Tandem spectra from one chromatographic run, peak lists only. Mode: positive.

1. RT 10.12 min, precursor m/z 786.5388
786.5392  100;
737.4815  1;
717.5024  1;
603.4024  1;
329.1609  1

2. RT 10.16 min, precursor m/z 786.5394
786.5396  100;
784.5140  1;
679.4542  1;
563.3750  1

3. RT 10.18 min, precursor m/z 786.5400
786.5393  100;
783.5807  1;
284.8119  1

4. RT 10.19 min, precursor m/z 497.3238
497.3254  100;
495.5708  11;
495.4241  7;
495.3853  5;
494.5641  34;
494.4369  7;
476.4266  5;
318.7887  5;
295.1505  5;
277.1349  5;
270.3185  5;
238.1125  5;
223.0914  5;
209.0787  5;
141.0898  5;
137.0584  6;
123.0372  7

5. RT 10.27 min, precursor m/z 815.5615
815.5603  100;
813.6087  2;
813.5665  3;
813.5260  3;
690.9817  1;
647.4817  1;
634.5803  2;
583.4016  1;
525.8639  1;
415.3120  2;
370.1505  1;
284.8166  2;
117.0892  1

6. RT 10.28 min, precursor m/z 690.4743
690.4706  100;
688.5545  2;
688.4675  2;
687.4911  5;
669.4395  2;
565.4421  2;
564.4396  2;
553.5365  7;
552.5374  17;
547.4372  3;
415.3134  2;
414.3047  3;
337.2462  2;
326.3065  2;
321.2377  2;
319.2277  4;
282.2784  5;
197.0764  2;
190.9007  4;
185.1310  2

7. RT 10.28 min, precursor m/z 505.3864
505.3863  100;
503.4231  5;
503.3780  9;
503.3300  5;
503.2910  4;
502.4148  4;
502.3400  3;
242.8427  3;
184.8844  6;
80.9462  4

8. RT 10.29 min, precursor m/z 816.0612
816.0616  100;
814.5428  2;
814.3845  1;
813.6049  1;
813.5198  2;
795.5281  1;
647.4494  1;
641.4453  1;
634.5759  1;
621.4168  1;
563.3824  1;
447.3061  1;
415.3110  1;
409.2663  1;
389.2501  1;
284.8134  1;
278.2429  1;
99.0777  1

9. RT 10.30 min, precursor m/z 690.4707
690.4715  100;
688.4838  3;
687.5493  2;
687.4649  6;
629.4545  2;
564.4456  2;
562.4243  1;
553.5411  4;
552.5331  15;
552.4514  1;
534.5259  1;
357.2737  2;
326.3077  3;
319.2284  2;
282.2786  3;
233.1170  1;
213.1610  1;
175.1120  2;
161.1298  2

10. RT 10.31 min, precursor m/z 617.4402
617.4398  100;
615.5109  5;
615.4219  14;
615.3555  3;
614.4725  3;
558.0150  11;
540.0064  45;
477.9893  16;
475.9949  11;
457.9890  5;
455.9872  10;
415.9738  5;
413.9769  5;
395.9639  4;
393.9724  16;
334.1673  7;
333.9478  3;
333.1669  22;
331.9496  3;
331.1463  4;
329.9575  4;
289.9440  5

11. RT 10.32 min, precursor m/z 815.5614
815.5597  100;
813.5145  3;
679.4683  1;
652.5969  1;
467.3069  1;
447.2941  1;
389.2537  1;
209.0755  1

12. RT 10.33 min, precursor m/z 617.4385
617.4391  100;
615.4227  11;
558.0174  21;
541.0053  3;
540.0062  46;
477.9908  19;
475.9963  8;
455.9889  9;
415.9750  6;
413.9779  11;
393.9736  7;
373.9624  4;
353.9568  3;
334.1663  4;
333.1678  14;
331.9521  9;
331.1484  5;
329.9544  4;
289.9440  4;
125.9840  3;
123.0412  3;
95.0846  3

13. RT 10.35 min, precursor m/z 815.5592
815.5598  100;
813.5327  1;
719.5135  1;
621.4257  1;
505.3414  1

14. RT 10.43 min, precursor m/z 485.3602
485.3576  100;
483.3886  17;
483.2483  5;
237.1105  7;
202.0911  13;
201.0869  69;
195.0969  4;
181.0859  5;
123.0410  7

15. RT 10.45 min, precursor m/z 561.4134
561.4117  100;
559.5132  10;
559.4703  11;
559.3961  12;
559.2961  2;
559.1368  3;
558.4926  5;
558.4452  5;
558.3939  2;
439.2669  2;
327.3411  4;
310.3102  9;
309.3221  3;
282.2814  6;
281.2899  2;
277.1381  2;
275.1287  3;
264.2737  2;
121.1011  2;
109.1039  2;
97.0647  2;
95.0842  3

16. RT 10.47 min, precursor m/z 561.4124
561.4120  100;
559.4972  4;
559.4089  7;
559.2822  1;
558.4913  1;
558.4366  1;
327.3364  1;
310.3120  2;
282.2780  4;
277.1369  2;
276.1288  1;
275.1255  6;
262.2526  1;
249.1081  1;
244.1661  1;
181.0819  1;
179.1017  1;
121.1016  1;
80.9487  1

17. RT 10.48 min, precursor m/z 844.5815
844.5808  100;
842.5667  1;
841.5755  2;
841.5244  1;
676.4973  2;
675.4891  3;
673.4839  1;
142.9348  2

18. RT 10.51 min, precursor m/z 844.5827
844.5806  100;
841.8226  1;
841.5944  1;
815.5608  1;
679.4586  1;
677.4966  1;
676.4961  1;
675.5025  2;
674.4827  2;
673.4833  3;
511.2752  1;
505.3299  1;
429.3311  1;
264.8459  1;
237.1066  1;
211.0930  1;
142.9363  2;
137.0553  1;
117.0900  2;
99.0800  1

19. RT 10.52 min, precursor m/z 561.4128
561.4128  100;
559.5193  16;
559.4775  8;
559.4122  16;
558.4572  4;
503.3196  2;
467.3112  4;
438.2873  3;
429.3308  7;
391.2064  3;
389.2451  2;
313.1948  3;
310.3089  9;
299.3036  4;
282.2793  7;
279.1215  2;
277.1492  3;
275.1589  3;
275.1253  7;
262.2504  4;
123.0410  3;
80.9465  3

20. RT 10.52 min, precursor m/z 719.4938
719.4928  100;
717.4979  14;
716.5507  3;
716.4707  5;
538.5200  8;
511.2754  2;
430.3334  2;
415.2952  2;
414.3004  2;
266.2804  2;
264.8461  6;
209.0746  2;
197.0762  3;
142.9378  16;
123.0387  4;
111.1157  2

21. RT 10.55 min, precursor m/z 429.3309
429.3301  100;
427.3517  6;
427.2994  7;
427.2312  5;
289.2153  6;
247.1749  5;
219.1370  9;
205.1197  14;
197.0770  4;
191.1041  16;
177.0898  11;
175.1095  7;
167.0702  7;
166.0929  9;
165.0898  78;
163.1123  17;
159.1151  7;
151.0725  7;
149.0965  5;
135.0797  4;
123.0812  5;
95.0858  4

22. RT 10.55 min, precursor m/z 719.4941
719.4959  100;
717.9803  5;
717.4913  21;
716.5042  7;
716.4596  7;
619.4576  3;
539.5250  4;
511.2815  4;
495.2814  5;
429.3294  8;
347.2187  3;
264.8453  6;
253.1040  4;
197.0770  6;
181.0833  3;
164.9190  5;
142.9370  43

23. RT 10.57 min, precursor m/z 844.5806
844.5815  100;
679.4622  1;
676.5056  1;
675.4970  1;
674.4785  1;
505.3345  1;
142.9367  1

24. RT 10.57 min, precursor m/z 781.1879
781.1887  100;
431.0814  4;
374.0941  2;
373.0997  2;
371.0961  2;
361.0246  3;
359.0698  2;
359.0370  4;
358.0675  3;
357.0661  8;
356.0704  7;
355.0670  9;
341.0191  2;
302.0555  2;
301.0574  4;
300.0602  2;
299.0586  2;
285.0110  3;
225.0571  2;
224.0645  4;
223.0636  4;
164.9185  2

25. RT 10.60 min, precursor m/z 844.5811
844.5803  100;
677.5098  1;
621.4151  1;
511.2865  1;
142.9373  1;
117.0899  1

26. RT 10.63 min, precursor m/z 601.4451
601.4441  25;
599.4261  4;
413.3697  5;
412.3658  35;
411.3616  100;
411.3036  1;
393.3614  1;
335.1798  1;
319.1768  2;
318.1739  17;
317.1722  94;
315.1575  3;
177.1619  1;
157.0994  1;
81.0696  1

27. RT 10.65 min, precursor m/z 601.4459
601.4459  13;
599.4556  2;
413.3687  4;
412.3659  31;
411.3618  100;
393.3513  1;
319.1824  2;
318.1756  9;
317.1715  45;
315.1544  2;
81.0699  1

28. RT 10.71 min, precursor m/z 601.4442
601.4432  34;
599.5010  3;
599.4294  8;
433.3085  2;
413.3705  2;
412.3631  9;
411.3636  29;
319.1871  3;
318.1754  15;
317.1723  100;
316.1597  2;
315.1552  11

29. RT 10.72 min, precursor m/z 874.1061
874.1044  100;
872.5906  6;
871.6052  2;
845.0731  2

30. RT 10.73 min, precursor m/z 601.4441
601.4458  33;
599.4964  2;
599.4286  9;
545.4198  1;
433.2994  1;
412.3584  1;
411.3624  8;
321.2376  2;
320.1866  2;
319.1843  7;
318.1759  18;
317.1718  100;
316.1659  1;
315.1571  10;
284.2419  2;
283.2410  5;
237.1111  1;
233.1090  1;
187.1476  1;
163.1449  1;
81.0746  1

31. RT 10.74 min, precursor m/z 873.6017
873.6027  100;
871.5830  1;
795.5562  1;
563.3746  1;
164.9264  1;
117.0917  1

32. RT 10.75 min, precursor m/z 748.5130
748.5128  100;
746.8402  3;
746.5646  4;
746.5201  5;
745.5339  5;
579.5135  3;
578.5049  7;
461.2937  2;
237.1093  3;
197.0759  4;
164.9199  4;
142.9369  3;
123.0413  4

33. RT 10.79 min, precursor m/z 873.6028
873.6015  100;
737.5009  1;
680.4576  1;
563.3827  1;
389.2535  1;
117.0921  1

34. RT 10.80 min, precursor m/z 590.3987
590.3985  100;
588.5478  3;
587.5490  5;
587.4965  4;
587.4254  4;
425.1942  1;
331.2083  2;
310.3104  2;
307.1883  2;
305.1663  2;
303.1548  1;
181.0813  1;
160.9499  1;
157.1024  1;
144.9307  1;
142.9367  19;
123.0402  2;
81.0731  1

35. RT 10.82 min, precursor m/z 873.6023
873.6028  100;
871.6469  1;
795.5440  1;
679.4571  1;
505.3341  1;
447.2878  1;
389.2496  1;
186.1231  1;
99.0807  1

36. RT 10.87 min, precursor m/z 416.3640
416.3635  29;
205.1232  3;
192.1090  3;
191.1056  21;
177.0903  5;
164.0834  3;
163.1100  2;
163.0731  2;
152.0791  15;
151.0738  100;
150.0663  23;
149.0957  1;
138.0638  2;
137.0585  2;
135.0800  2;
123.0792  4;
122.0719  3;
111.0423  1;
107.0478  1;
105.0687  1;
95.0846  1

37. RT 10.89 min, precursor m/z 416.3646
416.3641  22;
373.3095  1;
205.1217  3;
192.1097  3;
191.1051  20;
177.0901  7;
173.0929  1;
165.0907  1;
164.0810  2;
163.0729  2;
153.0836  2;
152.0784  15;
151.0737  100;
150.0659  23;
149.0979  1;
138.0655  1;
135.0781  2;
123.0793  4;
122.0697  4;
121.0650  1;
107.0469  1;
95.0844  1

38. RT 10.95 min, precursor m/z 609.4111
609.4108  100;
607.4575  6;
607.4010  3;
606.4418  5;
471.3406  3;
424.2757  2;
321.2411  2;
319.2230  3;
283.2636  3;
280.2607  2;
251.1257  3;
197.0797  4;
193.0825  2;
185.0090  3;
181.0811  5;
177.9784  6;
175.9861  5;
167.0323  3;
164.9181  3;
162.9060  2;
159.9685  5;
157.9727  8

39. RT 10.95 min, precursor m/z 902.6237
902.6219  100;
737.5135  3

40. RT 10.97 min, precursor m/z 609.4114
609.4109  100;
607.5261  3;
607.4719  3;
607.4055  2;
607.1823  1;
606.4396  2;
447.2791  2;
367.1778  1;
310.3107  2;
309.3232  2;
297.2872  2;
267.1200  1;
209.0868  1;
195.0945  1;
175.9844  1;
164.9188  2;
163.1446  1;
163.0718  1;
162.9056  1;
157.9716  2;
123.0393  2;
95.0846  1

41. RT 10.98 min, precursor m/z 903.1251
903.1237  100;
901.6178  4;
901.5242  1;
738.5028  1;
697.4846  1;
621.4009  1

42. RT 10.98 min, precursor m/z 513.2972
513.2996  7;
511.3646  8;
511.2749  5;
510.4241  5;
494.4962  16;
285.2939  5;
270.2737  5;
267.2854  6;
266.2790  6;
253.1037  5;
252.2680  7;
237.1061  9;
209.0769  7;
181.0809  12;
179.0662  5;
142.9365  100;
137.0563  6;
123.0407  6

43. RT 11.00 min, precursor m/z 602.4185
600.4334  26;
599.4265  47;
563.3734  7;
525.3545  9;
505.3336  8;
496.3323  9;
467.3102  12;
447.2902  21;
445.3688  10;
438.7883  7;
409.2661  19;
389.2523  16;
380.7463  10;
380.2454  14;
347.2188  7;
319.1875  14;
317.1688  9;
316.1580  23;
315.1559  100;
313.1932  6;
175.1326  8;
117.0905  9

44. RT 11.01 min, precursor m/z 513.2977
511.2485  5;
510.4059  3;
510.2508  3;
495.4973  4;
494.4932  15;
270.2721  4;
256.2635  5;
252.2652  3;
251.1200  4;
237.1087  4;
211.0917  3;
207.0948  4;
203.1052  4;
195.1002  5;
194.0842  3;
193.0804  3;
179.1005  6;
175.0316  3;
144.9301  3;
142.9370  100;
137.0572  6;
123.0403  8

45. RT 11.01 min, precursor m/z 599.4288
599.4286  44;
597.3122  6;
525.3499  9;
505.3282  7;
496.3261  12;
467.8119  12;
467.3107  20;
447.2898  15;
445.3641  6;
438.2898  19;
409.7647  7;
409.2651  18;
389.2509  17;
380.2429  10;
351.2254  6;
322.2003  6;
317.1704  21;
316.1579  19;
315.1561  100;
313.1942  7;
175.1308  7;
142.9371  12

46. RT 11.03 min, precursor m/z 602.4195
600.4347  25;
599.4270  58;
525.3506  14;
496.3290  12;
467.3078  12;
447.2911  33;
438.2871  22;
429.2874  13;
409.7700  15;
409.2673  26;
389.2499  34;
380.2452  16;
347.2196  18;
331.2098  14;
319.1852  28;
317.1724  12;
316.1617  22;
315.1571  100;
267.1197  11;
237.1065  11;
197.0789  11;
117.0901  20

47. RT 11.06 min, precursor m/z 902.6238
902.6229  100;
737.5172  1;
621.4157  1;
563.3762  1;
505.3446  1;
447.2873  1;
273.1876  1;
209.0764  1;
197.0750  1;
181.0838  1

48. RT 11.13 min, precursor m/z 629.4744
629.4694  41;
627.5325  9;
627.4937  13;
627.2649  3;
626.5027  12;
626.3998  7;
511.3869  5;
345.2034  8;
327.1412  3;
321.1333  3;
319.1815  4;
318.1763  23;
317.1714  100;
315.1535  3;
233.1098  3;
217.1028  4;
197.0798  7;
195.0932  4;
181.0850  7;
164.9192  5;
163.0748  3;
137.0540  4

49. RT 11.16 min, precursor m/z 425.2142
425.2148  8;
423.2027  12;
253.1026  5;
233.1554  6;
219.1378  7;
205.1203  7;
203.1059  5;
195.0954  6;
191.1042  12;
179.1087  7;
179.0678  7;
177.0890  13;
175.1115  6;
165.0897  100;
163.1113  16;
149.0950  11;
139.0733  11;
135.1170  6;
123.0401  6;
121.0991  5;
119.0860  5;
109.1010  5

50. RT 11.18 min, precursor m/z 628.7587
628.7578  100;
626.5054  6;
626.4131  2;
626.3665  2;
625.4919  11;
485.3619  3;
355.0667  2;
347.2291  2;
345.2021  3;
323.1405  2;
319.2232  2;
319.1795  4;
318.1743  11;
317.1726  70;
315.1558  6;
223.0950  2;
209.0785  2;
191.0299  2;
179.0659  2;
164.9171  2;
137.0556  2;
99.0798  2

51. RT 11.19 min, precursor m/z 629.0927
629.0933  100;
627.4610  3;
626.4993  6;
626.3914  1;
625.4921  2;
347.2160  3;
345.2105  2;
335.1839  2;
329.1556  1;
319.1768  1;
318.1737  14;
317.1714  67;
316.1770  1;
315.1581  4;
253.1015  1;
237.1070  2;
210.0823  1;
164.9177  1;
142.9361  1;
137.0560  2;
124.0469  1;
123.0411  2

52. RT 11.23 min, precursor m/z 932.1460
932.1472  100;
929.6616  1;
621.4147  1;
447.2808  1

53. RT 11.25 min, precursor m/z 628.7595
628.7586  100;
626.5059  1;
626.3987  1;
625.4986  1;
621.4226  1;
438.2859  1;
389.2496  1;
380.2408  1;
347.2217  1;
318.1742  2;
317.1713  10;
309.1666  1;
123.0450  1

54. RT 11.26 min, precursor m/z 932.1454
932.1464  100;
930.6213  2;
622.4254  1;
621.4117  1;
505.3365  1;
389.2513  1;
345.6865  1;
117.0881  1

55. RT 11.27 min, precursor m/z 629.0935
629.0928  100;
627.5140  1;
621.4105  1;
554.3718  1;
505.3406  1;
496.3319  1;
471.3763  1;
389.2515  1;
345.2052  1;
319.1885  1;
317.1715  3;
123.0389  1

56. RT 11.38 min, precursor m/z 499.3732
499.3742  78;
497.4507  3;
497.3495  3;
497.2969  4;
497.2318  5;
412.3204  4;
411.3194  14;
237.1102  7;
235.1349  3;
223.0947  4;
211.0925  3;
209.0757  5;
197.0750  3;
195.0956  4;
193.0818  3;
179.0666  5;
165.0544  4;
163.0729  4;
134.0249  5;
133.0224  100;
123.0407  10;
115.9609  3

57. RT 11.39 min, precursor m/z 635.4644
635.4654  100;
633.5021  22;
633.4637  42;
633.4239  9;
633.3472  6;
633.1519  8;
511.3244  6;
500.3766  8;
499.3730  23;
423.2754  7;
357.2825  9;
319.1833  6;
221.1140  9;
206.0089  17;
204.0142  30;
199.0251  5;
197.0742  6;
188.0016  12;
186.0060  13;
179.0679  6;
133.0213  7;
123.0402  6

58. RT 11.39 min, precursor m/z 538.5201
536.6202  2;
536.3319  2;
535.3204  3;
520.5054  3;
499.3725  5;
307.1531  4;
295.1534  2;
283.2813  6;
282.2780  19;
265.2705  23;
264.2675  100;
252.2682  11;
251.1250  3;
237.1100  4;
209.0743  2;
201.0879  7;
179.0655  2;
142.9365  3;
137.0569  3;
133.0228  2;
123.0400  5;
109.1006  2

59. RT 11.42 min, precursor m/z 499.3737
499.3724  100;
497.2765  6;
412.3274  4;
411.3235  13;
310.1705  3;
267.1183  3;
253.1042  3;
239.1218  3;
237.1075  6;
223.0934  3;
221.1120  3;
216.1347  3;
209.0755  3;
197.0758  4;
183.0601  3;
181.0820  7;
179.0663  5;
151.0293  3;
134.0250  2;
133.0226  72;
123.0400  8;
119.0053  6

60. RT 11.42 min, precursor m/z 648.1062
648.1057  100;
646.4742  3;
645.4926  5;
645.3867  1;
645.3132  2;
629.0947  2;
628.7789  1;
500.3793  2;
499.3690  2;
362.2340  1;
349.2034  1;
329.1641  1;
318.1732  2;
295.1549  1;
279.1484  1;
255.1251  2;
235.1291  2;
197.0741  2;
183.0609  2;
153.0530  1;
123.0387  1

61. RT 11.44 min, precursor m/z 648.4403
648.4409  100;
646.5143  1;
646.3511  1;
645.5026  2;
587.5167  1;
586.5129  1;
560.5015  1;
499.3817  1;
447.2957  1;
438.2929  1;
407.2320  1;
389.2593  1;
387.1924  1;
351.2227  1;
339.1446  1;
335.2155  1;
318.1717  1;
237.1058  1;
211.0905  1;
181.0833  1;
123.0414  1;
117.0931  1

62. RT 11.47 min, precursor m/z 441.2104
439.4065  100;
439.2267  9;
439.1942  6;
438.2379  5;
295.1521  5;
293.1337  8;
279.1171  5;
251.1241  7;
251.0867  6;
237.1077  9;
235.1290  7;
235.0923  5;
209.0774  6;
197.0767  10;
195.1011  6;
183.0641  8;
181.0820  9;
179.0654  7;
164.0796  7;
139.0706  5;
137.0541  5;
123.0411  21

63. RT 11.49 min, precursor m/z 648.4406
648.4409  100;
645.5154  1;
438.2836  1

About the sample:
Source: Homo sapiens
Acquired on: maXis
Study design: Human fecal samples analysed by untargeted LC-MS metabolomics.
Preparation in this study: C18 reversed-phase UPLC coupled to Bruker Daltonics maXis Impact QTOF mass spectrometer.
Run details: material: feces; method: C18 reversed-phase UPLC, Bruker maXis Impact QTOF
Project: ONR - Human- QTOF
Accession: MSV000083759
